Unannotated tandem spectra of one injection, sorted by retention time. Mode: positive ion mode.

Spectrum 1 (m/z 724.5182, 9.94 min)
strong (>30%): 117.0887 157.1183 175.1311 186.1206 233.1717 283.2599 339.2852 390.2687 563.3749 724.5282

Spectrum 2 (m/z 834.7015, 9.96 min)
strong (>30%): 184.0702 309.2766
medium (5-30%): 305.2434 307.2624 310.2805 369.0031 425.0728 521.3314 832.5740 834.7089

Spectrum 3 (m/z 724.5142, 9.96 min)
strong (>30%): 157.1202 175.1318 184.0680 233.1700 283.2611 339.2928 407.3019 563.3693 679.4601 724.5160

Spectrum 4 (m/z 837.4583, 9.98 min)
strong (>30%): 184.0685 309.2766 837.4597
medium (5-30%): 175.1288 177.1130 310.2773 319.2216 834.6935 835.5778 835.6952

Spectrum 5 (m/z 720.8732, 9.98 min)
strong (>30%): 175.1286 184.0707 283.2607 718.5703
medium (5-30%): 117.0862 159.1304 233.1721 407.3037 505.3345 679.4604

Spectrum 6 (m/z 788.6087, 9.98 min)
strong (>30%): 184.0697 309.2764 785.6064 788.6137
medium (5-30%): 185.0762 605.5456 784.5877 785.5145 786.5210 786.5607

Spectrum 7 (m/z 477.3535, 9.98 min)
strong (>30%): 477.3509
medium (5-30%): 81.0686 107.0816 109.1317 135.1128 147.1129 159.1112 163.1093 193.1532 369.2935

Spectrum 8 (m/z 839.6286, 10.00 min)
strong (>30%): 175.1306 837.4595
medium (5-30%): 184.0716 233.1725 291.2188 310.2832 349.2558 447.2846 837.5757 837.6141

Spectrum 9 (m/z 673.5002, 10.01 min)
strong (>30%): 671.4901 673.5001
medium (5-30%): 161.0959 261.1055 267.1178 335.2167 337.2320 373.2368 391.2407 399.2320

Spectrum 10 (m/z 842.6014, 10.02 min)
strong (>30%): 117.0884 175.1305 186.1195 215.1446 233.1695 244.1625 839.5590 839.6479 840.6528 842.5983

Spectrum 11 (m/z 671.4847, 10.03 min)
strong (>30%): 671.4833
medium (5-30%): 335.2143 336.2258 337.2336 337.2777 391.2393 529.3696 668.5149 669.4723 669.5145

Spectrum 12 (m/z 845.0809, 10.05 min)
strong (>30%): 842.1065 842.6016 845.0792
medium (5-30%): 157.1195 186.1200 233.1717 244.1639 447.2950 841.6042 843.1028

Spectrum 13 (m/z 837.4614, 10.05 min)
strong (>30%): 837.4591
medium (5-30%): 117.0872 157.1181 175.1304 184.0700 233.1693 291.2122 309.2769 834.6953 835.4806

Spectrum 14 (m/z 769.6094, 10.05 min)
strong (>30%): 184.0696 769.6127
medium (5-30%): 243.2073 260.2376 283.2579 284.2643 325.1978 328.3199 588.5312 766.4744

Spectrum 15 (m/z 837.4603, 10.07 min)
strong (>30%): 837.4620
medium (5-30%): 117.0872 157.1193 175.1296 233.1708 291.2142 309.2760 505.3334 835.4762
weak (<5%): 310.2772

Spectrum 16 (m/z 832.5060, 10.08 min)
strong (>30%): 309.2760 537.2670 538.2702 639.3357
medium (5-30%): 117.0883 175.1305 291.2218 481.1995 640.3358 829.6205

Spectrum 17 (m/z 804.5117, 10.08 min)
strong (>30%): 283.2616 341.0130 355.0276
medium (5-30%): 356.0275 359.0207 411.0910 415.0850 800.5412 801.0347 801.5398

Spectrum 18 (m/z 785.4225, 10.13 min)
strong (>30%): 184.0695 337.1031 471.3072
medium (5-30%): 117.0855 338.1064 472.3092 782.5932 783.5269 783.5944 783.8684

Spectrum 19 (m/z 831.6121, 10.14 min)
strong (>30%): 157.1175 175.1298 233.1740 309.2755 537.2684 639.3365 640.3307 829.6367
medium (5-30%): 117.0872 829.5567

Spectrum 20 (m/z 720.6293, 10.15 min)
strong (>30%): 175.1303 184.0711 283.2602 720.6328
medium (5-30%): 117.0870 233.1709 284.2671 717.4927 717.5318 718.5518

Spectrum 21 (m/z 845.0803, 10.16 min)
strong (>30%): 842.6024 845.0813
medium (5-30%): 175.1297 186.1196 215.1415 244.1622 505.3335 563.3771 842.1006 843.1051

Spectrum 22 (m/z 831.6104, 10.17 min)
strong (>30%): 175.1277 233.1706 309.2758 639.3381 829.6227
medium (5-30%): 117.0857 407.2964 505.3338 537.2607 640.3290

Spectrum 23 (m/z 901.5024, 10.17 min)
strong (>30%): 901.5020
medium (5-30%): 199.1640 283.2652 429.3725
weak (<5%): 227.2036 497.3271 635.3319 845.4391 898.5786 899.6584

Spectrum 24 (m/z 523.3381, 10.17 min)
strong (>30%): 523.3374
medium (5-30%): 521.4106
weak (<5%): 143.0795 151.1096 159.1144 163.1103 182.0834 203.1348 293.2826 321.2358

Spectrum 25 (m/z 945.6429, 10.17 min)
strong (>30%): 471.3027 471.3368 497.3218
medium (5-30%): 309.2753 472.3080 472.3418 473.3538 498.3210 499.3341 943.6904

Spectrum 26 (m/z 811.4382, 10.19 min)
strong (>30%): 283.2595 337.1001 497.3206 498.3258
medium (5-30%): 184.0701 284.2620 365.1320 808.6860 809.5992 809.6936

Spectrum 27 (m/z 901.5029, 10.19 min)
strong (>30%): 901.4981
medium (5-30%): 307.2611
weak (<5%): 283.2583 305.2399 429.3680 897.5943 897.7208 899.4948 899.5950 899.6418

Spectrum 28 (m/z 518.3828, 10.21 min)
strong (>30%): 105.0294 163.0713 321.2775
medium (5-30%): 164.0766 322.2796
weak (<5%): 81.0645 147.1122

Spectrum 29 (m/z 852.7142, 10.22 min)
strong (>30%): 283.2608
medium (5-30%): 133.0845 183.2095 284.2638 849.5597 850.5886 852.7150
weak (<5%): 87.0437 285.2648 850.5099

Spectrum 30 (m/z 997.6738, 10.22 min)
strong (>30%): 497.3239 523.3378 524.3434
medium (5-30%): 498.3279 525.3458
weak (<5%): 133.0844 499.3848 993.5250 995.7300

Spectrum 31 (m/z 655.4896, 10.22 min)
strong (>30%): 376.2541 652.5205 653.4914 655.4905
medium (5-30%): 155.1060 203.1357 319.1858 337.0988 411.3654 653.5347

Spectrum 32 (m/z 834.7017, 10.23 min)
strong (>30%): 309.2779 523.3373
medium (5-30%): 117.0882 175.1293 233.1703 310.2784 337.1001 524.3421 735.3917 834.7027

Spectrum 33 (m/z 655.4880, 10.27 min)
strong (>30%): 655.4885
medium (5-30%): 85.0264 337.1004 338.1114 339.1006 376.2542 377.2702 652.5585 653.4667 653.5201

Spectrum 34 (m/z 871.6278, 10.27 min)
strong (>30%): 117.0878 157.1203 175.1300 215.1413 233.1683 291.2136 708.6533 869.1465 869.6351 871.6181

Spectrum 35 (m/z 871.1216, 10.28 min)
strong (>30%): 117.0866 157.1166 175.1297 186.1207 233.1711 244.1620 291.2147 349.2535 868.6508 871.1169

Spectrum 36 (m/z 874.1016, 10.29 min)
strong (>30%): 175.1296 186.1199 871.1227 871.6254 872.1309 874.1022
medium (5-30%): 215.1398 244.1635 505.3324 737.5034

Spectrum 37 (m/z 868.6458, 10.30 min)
strong (>30%): 117.0866 157.1192 175.1295 186.1199 233.1716 349.2521 868.6528
medium (5-30%): 115.0705 523.3364 621.4234

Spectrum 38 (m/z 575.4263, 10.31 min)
strong (>30%): 319.1857 575.4225
medium (5-30%): 261.1104 269.2417 279.2333 317.1693 320.1901 337.1031 573.4059
weak (<5%): 161.1278

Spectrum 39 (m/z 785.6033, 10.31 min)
strong (>30%): 184.0707 783.5964 785.6060
medium (5-30%): 133.0803 261.2184 309.2763 337.0991 365.1366 473.3557 783.5460

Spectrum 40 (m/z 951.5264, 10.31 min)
strong (>30%): 951.5267
medium (5-30%): 849.4597 850.4773 949.5074 949.6003
weak (<5%): 310.2789 323.2543 873.5895 883.6735 949.6855

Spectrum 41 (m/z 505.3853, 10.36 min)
strong (>30%): 505.3838
medium (5-30%): 311.2516 355.2761
weak (<5%): 106.0309 147.1127 193.0840 237.1095 273.2443 366.1419 503.3446

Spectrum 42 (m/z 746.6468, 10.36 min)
strong (>30%): 184.0697 309.2763
medium (5-30%): 310.2804 311.2879 603.5241 743.5798 746.6572
weak (<5%): 271.2625 742.5772 744.5637

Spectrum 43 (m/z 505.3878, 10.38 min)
strong (>30%): 107.0781 133.0972 155.1379 210.1133 221.1147 222.1174 227.1911 503.3162 503.3490 503.3993

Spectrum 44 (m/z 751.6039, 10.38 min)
strong (>30%): 751.6006
medium (5-30%): 123.1112 185.0799 309.2136 309.2744 311.2896 361.2754 392.2890 749.0101 749.5666

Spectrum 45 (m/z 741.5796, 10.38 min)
strong (>30%): 184.0685 741.5840
medium (5-30%): 117.0866 146.9794 175.1286 265.2506 309.2725 737.5035 738.5809 739.5726

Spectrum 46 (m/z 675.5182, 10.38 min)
strong (>30%): 283.2616 365.1357 673.4902 675.5215
medium (5-30%): 284.2639 337.1036 339.2550 377.3289 391.2487 672.4963

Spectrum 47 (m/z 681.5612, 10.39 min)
strong (>30%): 337.1009 365.1325 681.5656
medium (5-30%): 199.1671 338.1030 366.1383 678.4673 678.5295 679.4407 679.5399

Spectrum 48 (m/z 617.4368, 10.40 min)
strong (>30%): 333.1651 617.4383
medium (5-30%): 311.2909 331.1487 335.1741 339.2531 358.2359 387.2372 615.4288
weak (<5%): 136.1095

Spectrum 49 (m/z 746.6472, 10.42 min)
strong (>30%): 184.0700 309.2756
medium (5-30%): 310.2796 337.2711 743.5333 743.5935 746.6495
weak (<5%): 693.5394 744.4850 744.5831

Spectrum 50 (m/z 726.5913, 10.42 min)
strong (>30%): 199.1689 726.5912
medium (5-30%): 151.1064 161.1295 164.0049 293.2126 337.2668 339.2889 340.2937 723.5508

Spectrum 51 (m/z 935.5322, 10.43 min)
strong (>30%): 935.5350
medium (5-30%): 367.0267 371.2183 395.0319 932.6716 933.5252 933.6267
weak (<5%): 307.2589 539.2769 933.7257

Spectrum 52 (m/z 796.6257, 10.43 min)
strong (>30%): 184.0699 227.1968 796.6295
medium (5-30%): 117.0863 185.0766 228.2014 233.1772 244.1684 310.2828 794.5923

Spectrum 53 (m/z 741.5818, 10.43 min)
strong (>30%): 184.0694 741.5811
medium (5-30%): 117.0877 137.1012 172.1110 309.2736 505.3310 563.3747 739.5157 739.5714

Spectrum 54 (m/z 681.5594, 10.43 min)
strong (>30%): 365.1350 681.5604
medium (5-30%): 119.0802 199.1676 284.2648 337.1021 366.1402 678.4880 678.5280 679.5167

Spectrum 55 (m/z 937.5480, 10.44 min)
strong (>30%): 935.5330 937.5472
weak (<5%): 169.1183 307.2669 396.0212 502.3274 582.2181 933.6625 934.5328 935.6318

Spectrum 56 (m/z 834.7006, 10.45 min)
strong (>30%): 309.2757
medium (5-30%): 133.0801 183.2077 184.0697 293.2087 305.2460 307.2590 310.2795 834.6988
weak (<5%): 121.0945

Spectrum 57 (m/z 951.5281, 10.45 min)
strong (>30%): 951.5262
medium (5-30%): 323.2555 874.1016 949.5290 949.6673
weak (<5%): 157.1301 175.1310 307.2585 425.3788 447.2955

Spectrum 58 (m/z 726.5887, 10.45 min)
strong (>30%): 199.1673 726.5912
medium (5-30%): 133.0793 147.1144 284.2652 293.2119 337.2694 339.2877 724.5328 724.5828

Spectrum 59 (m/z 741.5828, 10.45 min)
strong (>30%): 741.5801
medium (5-30%): 117.0850 133.0810 184.0696 233.1750 309.2746 681.4858 737.4812 738.5530 739.5658

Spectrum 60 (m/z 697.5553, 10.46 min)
strong (>30%): 697.5596
medium (5-30%): 387.2436 414.2932 694.5523 695.5363
weak (<5%): 255.2273 307.2613 325.2671 339.2957 358.1350

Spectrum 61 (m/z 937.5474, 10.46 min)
strong (>30%): 937.5481
medium (5-30%): 935.5305
weak (<5%): 307.2624 395.0242 396.0263 413.0324 414.0380 469.0944 525.1575 526.1622

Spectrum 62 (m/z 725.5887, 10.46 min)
strong (>30%): 725.5872
medium (5-30%): 199.1658 283.2573 284.2644 337.2719 655.4858
weak (<5%): 184.0768 285.2658 431.3092 679.4590

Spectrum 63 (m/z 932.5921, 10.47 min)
strong (>30%): 393.0079 395.0215 411.0151 413.0345 467.0768 469.0983 525.1577 581.2207
medium (5-30%): 523.1403 526.1601

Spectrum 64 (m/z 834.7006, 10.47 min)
strong (>30%): 309.2763
medium (5-30%): 101.0564 133.0820 177.1087 184.0691 291.2328 305.2490 310.2816 634.5899 834.6949

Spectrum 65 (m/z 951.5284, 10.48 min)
strong (>30%): 949.5581 951.5283
medium (5-30%): 175.1297 309.2742 653.3300 754.4120 873.6113 874.1024
weak (<5%): 413.3029 874.6390

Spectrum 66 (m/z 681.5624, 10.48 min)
strong (>30%): 337.0999 365.1350 681.5610
medium (5-30%): 199.1638 200.1678 283.2618 338.1118 366.1351 679.4872 679.5538

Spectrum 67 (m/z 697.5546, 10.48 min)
strong (>30%): 695.5399 697.5611
medium (5-30%): 233.1469 262.2503 278.2459 375.2196 387.2513 402.2167 413.2597 694.5266

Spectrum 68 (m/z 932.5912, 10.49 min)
strong (>30%): 395.0223 411.0157 413.0312 469.0950 525.1572
medium (5-30%): 393.0056 414.0377 581.2178 655.2910 711.3573

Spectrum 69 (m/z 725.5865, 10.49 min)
strong (>30%): 725.5850
medium (5-30%): 199.1636 283.2576 284.2619 337.2674
weak (<5%): 339.2654 655.4903 656.4948 693.5491 723.5535

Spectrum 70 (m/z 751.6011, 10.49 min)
strong (>30%): 227.1966 751.6013
medium (5-30%): 228.1993 309.2747 310.2774 338.2677 748.6569
weak (<5%): 305.2432 307.2964 748.5424

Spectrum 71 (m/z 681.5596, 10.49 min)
strong (>30%): 337.1012 365.1316 681.5620
medium (5-30%): 199.1655 267.1167 366.1373 678.5038 679.4835 679.5338
weak (<5%): 338.1139

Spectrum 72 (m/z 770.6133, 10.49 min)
strong (>30%): 184.0694 770.6139
medium (5-30%): 117.0887 199.1677 284.2632 289.1803 309.2802 767.5391 767.5883 768.5869

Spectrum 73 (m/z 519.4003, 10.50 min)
strong (>30%): 235.1279
medium (5-30%): 100.1082 233.1077 236.1334 517.3860 519.4044
weak (<5%): 161.0974 222.1069 434.3612 516.4670

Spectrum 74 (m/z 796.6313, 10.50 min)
strong (>30%): 184.0700 796.6307
medium (5-30%): 117.0885 157.1183 175.1319 227.1970 233.1689 311.2860 505.3276 794.5640

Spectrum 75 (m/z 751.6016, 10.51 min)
strong (>30%): 751.6044
medium (5-30%): 184.0683 205.1914 227.1980 309.2783 310.2815 311.2886
weak (<5%): 283.2578 748.5950 749.5361

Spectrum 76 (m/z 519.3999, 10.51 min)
strong (>30%): 235.1267 519.3990
medium (5-30%): 93.0661 176.1061 217.1123 233.1106 236.1299 517.3915
weak (<5%): 193.1100 235.0860

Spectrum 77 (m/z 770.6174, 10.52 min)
strong (>30%): 770.6163
medium (5-30%): 184.0706 199.1657 284.2639 293.2075 767.5757 768.5633
weak (<5%): 179.1000 200.1699 768.6203

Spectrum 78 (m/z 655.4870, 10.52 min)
strong (>30%): 337.1029 653.4862 653.5287 655.4915
medium (5-30%): 303.2316 319.2184 338.1066 375.2506 411.3607 652.5084

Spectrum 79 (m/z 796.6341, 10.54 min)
strong (>30%): 117.0851 184.0704 796.6343
medium (5-30%): 99.0753 175.1300 233.1725 309.2791 311.2826 485.3534 737.4943

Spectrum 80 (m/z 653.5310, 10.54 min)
strong (>30%): 337.1036 653.5266
medium (5-30%): 243.2118 317.2081 337.2723 338.1068 411.3630 651.4677 651.5139
weak (<5%): 261.2236

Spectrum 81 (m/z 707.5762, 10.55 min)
strong (>30%): 227.1972 365.1349 707.5793
medium (5-30%): 199.1618 228.2008 311.2960 337.2684 704.5005 705.5128 705.5568

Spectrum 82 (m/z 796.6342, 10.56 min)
strong (>30%): 796.6340
medium (5-30%): 117.0863 175.1279 184.0683 233.1714 309.2812 310.2771 311.2761 447.2906 737.4988

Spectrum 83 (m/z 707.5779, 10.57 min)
strong (>30%): 227.1971 365.1342 707.5800
medium (5-30%): 149.1313 191.1769 309.2755 310.2769 311.2935 366.1404 705.5095

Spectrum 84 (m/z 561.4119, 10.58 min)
strong (>30%): 561.4084
medium (5-30%): 149.1305 261.1037 275.1205 559.4058 559.4601 559.5139
weak (<5%): 123.1140 277.1394 303.1880

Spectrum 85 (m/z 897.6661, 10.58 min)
strong (>30%): 115.0713 117.0854 157.1181 175.1296 186.1217 233.1729 291.2155 389.2615 447.2882 897.6738

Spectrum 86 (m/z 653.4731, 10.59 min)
strong (>30%): 337.1031 653.4734
medium (5-30%): 317.2078 319.2187 337.2775 338.1062 339.1095 373.2327 650.5109 651.5157

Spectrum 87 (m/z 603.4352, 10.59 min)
strong (>30%): 267.1287 324.2000 601.4431 601.4700 603.4325
medium (5-30%): 317.1687 325.2082 345.2074 365.1300 443.3387

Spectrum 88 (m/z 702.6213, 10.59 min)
strong (>30%): 309.2759
medium (5-30%): 227.1931 310.2802 339.2858 365.1309 387.2579 417.2222 699.5513 700.5073 700.5573

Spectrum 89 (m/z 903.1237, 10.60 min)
strong (>30%): 900.6481 901.1473 903.1242
medium (5-30%): 117.0886 175.1292 244.1615 273.1864 302.2050 621.4170 900.1421

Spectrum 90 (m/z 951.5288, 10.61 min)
strong (>30%): 307.2627 951.5308
medium (5-30%): 305.2430 849.4663 850.4756 947.6265 947.6787 948.6470 949.5430 949.6726

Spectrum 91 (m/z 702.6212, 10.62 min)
strong (>30%): 309.2762 339.2859
medium (5-30%): 261.1423 305.2439 310.2787 340.2844 365.1315 417.2255 699.5645 700.5639

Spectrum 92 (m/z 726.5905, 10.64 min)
strong (>30%): 726.5914
medium (5-30%): 199.1661 283.2574 337.2736 339.2856 723.5709 724.5673
weak (<5%): 151.1056 307.2558 338.2708

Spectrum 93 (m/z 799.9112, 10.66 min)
strong (>30%): 117.0877 157.1169 175.1286 499.3354 796.6350 797.6243
medium (5-30%): 233.1733 325.1955 447.2955 795.5455

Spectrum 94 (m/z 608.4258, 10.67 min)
strong (>30%): 117.0878 175.1265 233.1755 313.1991 331.2154 389.2533 447.2927 505.3369 563.3759 605.4580

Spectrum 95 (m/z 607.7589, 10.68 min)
strong (>30%): 117.0891 175.1300 233.1717 387.2361 389.2515 445.2797 447.2942 448.2922 505.3333 605.4351

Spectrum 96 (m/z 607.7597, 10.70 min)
strong (>30%): 117.0871 186.1251 233.1724 313.1978 389.2481 447.2929 563.3872
medium (5-30%): 175.1315 505.3392 605.4902

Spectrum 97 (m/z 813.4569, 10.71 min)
strong (>30%): 337.1008 499.3391 811.6265
medium (5-30%): 283.2570 338.1082 365.1351 500.3460 634.5915 635.5818 653.5856

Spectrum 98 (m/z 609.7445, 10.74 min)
strong (>30%): 117.0872 175.1326 389.2526 447.2938 505.3351 563.3724 607.4839 609.7469
medium (5-30%): 233.1640 506.3420

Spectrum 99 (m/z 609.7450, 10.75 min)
strong (>30%): 389.2496 438.2888 447.2919 448.2939 505.3333 563.3755 609.7496
medium (5-30%): 233.1732 273.1808 313.1968

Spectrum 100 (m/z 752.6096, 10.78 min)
strong (>30%): 752.6051
weak (<5%): 103.0809 145.0987 295.1790 307.2731 310.2834 367.3479 411.3595 749.5757 750.5795

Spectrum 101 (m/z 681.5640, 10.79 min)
strong (>30%): 365.1352 681.5630
medium (5-30%): 337.1043 366.1390
weak (<5%): 283.2615 284.2676 338.1066 367.1414 678.5322 679.5469

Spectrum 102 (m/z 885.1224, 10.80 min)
strong (>30%): 117.0857 157.1181 175.1293 227.1978 233.1707 291.2144 319.2098 882.6398 883.5936 885.1181

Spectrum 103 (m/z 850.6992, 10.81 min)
strong (>30%): 307.2611
medium (5-30%): 133.0825 281.2474 283.2593 308.2639 308.2833 309.2751 323.2604 351.2920 850.6934

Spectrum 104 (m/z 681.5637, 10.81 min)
strong (>30%): 365.1339 681.5633
medium (5-30%): 283.2624 284.2604 285.2670 337.1037 366.1327 679.4959 679.5421
weak (<5%): 399.2159

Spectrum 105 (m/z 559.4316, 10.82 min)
strong (>30%): 275.1599
medium (5-30%): 252.2668 261.1447 264.2638 276.1651 303.1888 557.4283
weak (<5%): 125.0608 165.1251 301.2095

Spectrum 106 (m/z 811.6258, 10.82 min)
strong (>30%): 283.2597 809.6064 811.6287
medium (5-30%): 184.0695 284.2589 307.2620 309.2730 310.2808 337.1073 365.1331

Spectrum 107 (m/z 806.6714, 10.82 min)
strong (>30%): 283.2621 307.2606 308.2644 309.2779
medium (5-30%): 323.2550 802.8867 803.2162 803.5494 804.5804 804.6164

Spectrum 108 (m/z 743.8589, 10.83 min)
strong (>30%): 309.2768
medium (5-30%): 117.0865 175.1299 184.0682 233.1728 310.2790 544.5094 562.5181 563.5230 741.5770

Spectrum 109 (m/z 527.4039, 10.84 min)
strong (>30%): 243.1323 525.3495 527.4051
medium (5-30%): 151.1082 230.1800 241.1184 244.1357 245.1299 451.3691 524.4781

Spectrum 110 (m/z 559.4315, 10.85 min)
strong (>30%): 275.1592
medium (5-30%): 264.2671 276.1619 557.4103 559.4341
weak (<5%): 261.1441

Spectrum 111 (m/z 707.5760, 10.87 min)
strong (>30%): 707.5762
medium (5-30%): 310.2804 311.2908 365.1327 366.1348 643.4362
weak (<5%): 309.2734 414.2989 704.5079 705.5242

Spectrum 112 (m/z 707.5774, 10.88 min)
strong (>30%): 707.5786
medium (5-30%): 309.2764 310.2776 365.1343 366.1379
weak (<5%): 227.1969 311.2913 367.1401 643.4114 705.5530

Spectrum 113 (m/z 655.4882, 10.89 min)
strong (>30%): 309.2752 655.4867
medium (5-30%): 319.2205 337.0991 337.2728 338.1069 338.2818 339.2839 401.2307 653.5275

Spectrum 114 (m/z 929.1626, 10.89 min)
strong (>30%): 115.0712 117.0886 175.1279 233.1729 273.1858 302.2043 621.4236 926.7049 927.1867 929.1595

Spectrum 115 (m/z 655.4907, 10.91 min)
strong (>30%): 309.2779 655.4911
medium (5-30%): 319.2210 321.2351 337.1049 337.2658 375.2483 377.2724 653.4615 653.5270

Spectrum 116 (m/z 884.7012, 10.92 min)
strong (>30%): 227.1976 884.7018
medium (5-30%): 117.0931 228.2009 271.2240 315.2841 365.1346 545.4191 882.5874 882.6690

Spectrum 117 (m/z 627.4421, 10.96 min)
strong (>30%): 117.0879 175.1318 233.1698 307.2586 389.2488 447.2956 505.3361 563.3751 621.4244 625.4747

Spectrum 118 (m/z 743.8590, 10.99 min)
strong (>30%): 175.1311 309.2757
medium (5-30%): 117.0874 310.2830 447.2913 505.3338 544.5015 562.5154 679.4552 737.4963

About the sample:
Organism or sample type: Homo sapiens
MS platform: maXis
Study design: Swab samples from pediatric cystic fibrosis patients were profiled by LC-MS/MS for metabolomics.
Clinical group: pediatric cystic fibrosis
Method: maXis LC-MS/MS
Data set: Pediatric CF samples
